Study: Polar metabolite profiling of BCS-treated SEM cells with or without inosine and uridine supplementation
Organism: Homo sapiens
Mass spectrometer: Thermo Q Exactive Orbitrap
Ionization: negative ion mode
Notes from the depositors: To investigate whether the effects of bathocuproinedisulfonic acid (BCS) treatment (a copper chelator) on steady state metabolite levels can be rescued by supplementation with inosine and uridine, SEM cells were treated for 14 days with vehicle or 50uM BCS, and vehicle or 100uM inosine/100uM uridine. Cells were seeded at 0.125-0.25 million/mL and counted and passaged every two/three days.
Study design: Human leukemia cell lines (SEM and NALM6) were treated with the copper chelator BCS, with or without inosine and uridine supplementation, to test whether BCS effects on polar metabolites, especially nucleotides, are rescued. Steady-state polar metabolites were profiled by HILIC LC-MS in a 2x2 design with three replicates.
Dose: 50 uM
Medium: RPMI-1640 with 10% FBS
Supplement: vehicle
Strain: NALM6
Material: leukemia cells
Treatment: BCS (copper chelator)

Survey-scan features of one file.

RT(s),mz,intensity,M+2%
844,337.018,2.5e4,-
844,164.029,2.5e4,-
845,183.114,8.8e5,-
845,138.095,1.6e5,-
845,156.079,1.4e5,-
845,205.095,6.0e4,-
845,391.180,5.7e4,-
845,211.061,5.2e4,-
845,187.072,2.3e4,-
846,208.987,8.3e4,-
846,174.103,8.0e4,-
846,443.935,4.0e4,-
846,83.025,3.5e4,-
846,253.077,3.2e4,-
846,168.083,2.7e4,-
846,319.049,2.3e4,-
846,465.052,2.1e4,-
847,301.051,7.0e4,-
847,132.087,6.7e4,-
847,379.206,6.4e4,-
847,182.110,4.6e4,-
847,231.063,4.4e4,-
847,203.021,3.0e4,-
847,444.928,3.0e4,-
847,123.058,2.9e4,-
847,123.021,2.7e4,-
849,253.002,4.5e4,-
849,210.984,3.3e4,-
849,236.005,3.0e4,-
849,426.022,2.6e4,-
849,235.954,2.6e4,-
849,216.993,2.4e4,-
850,442.932,2.1e5,-
850,228.994,1.6e5,-
850,128.000,6.1e4,-
850,135.046,3.2e4,-
850,569.078,2.9e4,-
850,360.477,2.8e4,-
850,155.011,2.7e4,-
850,391.982,2.3e4,-
850,317.025,2.2e4,-
850,341.109,2.0e4,-
851,193.025,3.4e4,-
851,157.027,2.5e4,-
852,273.942,4.1e4,-
852,197.997,3.4e4,-
852,151.995,3.1e4,-
852,138.003,3.0e4,-
852,197.980,2.4e4,-
855,277.057,2.0e5,-
855,259.046,1.6e5,-
855,149.010,5.4e4,-
855,127.078,2.7e4,-
855,108.005,2.6e4,-
855,166.024,2.5e4,-
856,173.047,4.7e4,-
856,135.058,2.6e4,-
857,254.982,8.3e5,-
857,116.930,4.8e5,-
857,226.997,4.0e5,-
857,274.950,5.0e4,-
857,207.014,3.4e4,-
857,335.026,2.8e4,-
857,261.025,2.3e4,-
857,258.008,2.2e4,-
857,104.036,2.2e4,-
857,156.003,2.1e4,-
858,80.965,7.1e5,-
858,112.939,3.8e4,-
858,222.983,3.1e4,-
858,270.977,3.0e4,-
858,171.001,2.8e4,-
858,139.053,2.3e4,-
859,119.000,2.1e5,-
859,254.016,1.3e5,-
859,117.930,7.1e4,-
859,136.893,3.6e4,-
859,217.036,3.1e4,-
859,252.966,2.9e4,-
859,201.041,2.7e4,-
859,260.049,2.6e4,-
859,333.019,2.5e4,-
859,200.010,2.3e4,-
859,185.156,2.2e4,-
860,166.045,3.0e4,-
860,197.997,2.8e4,-
860,204.031,2.5e4,-
860,213.041,2.1e4,-
860,250.145,2.1e4,-
862,282.993,4.5e4,-
862,196.904,4.3e4,-
862,164.029,2.8e4,-
862,325.911,2.6e4,-
863,194.907,9.7e5,-
863,272.883,2.3e5,-
863,195.907,1.6e5,-
863,134.896,9.7e4,-
863,192.912,6.4e4,-
863,291.953,4.2e4,-
863,368.056,4.1e4,-
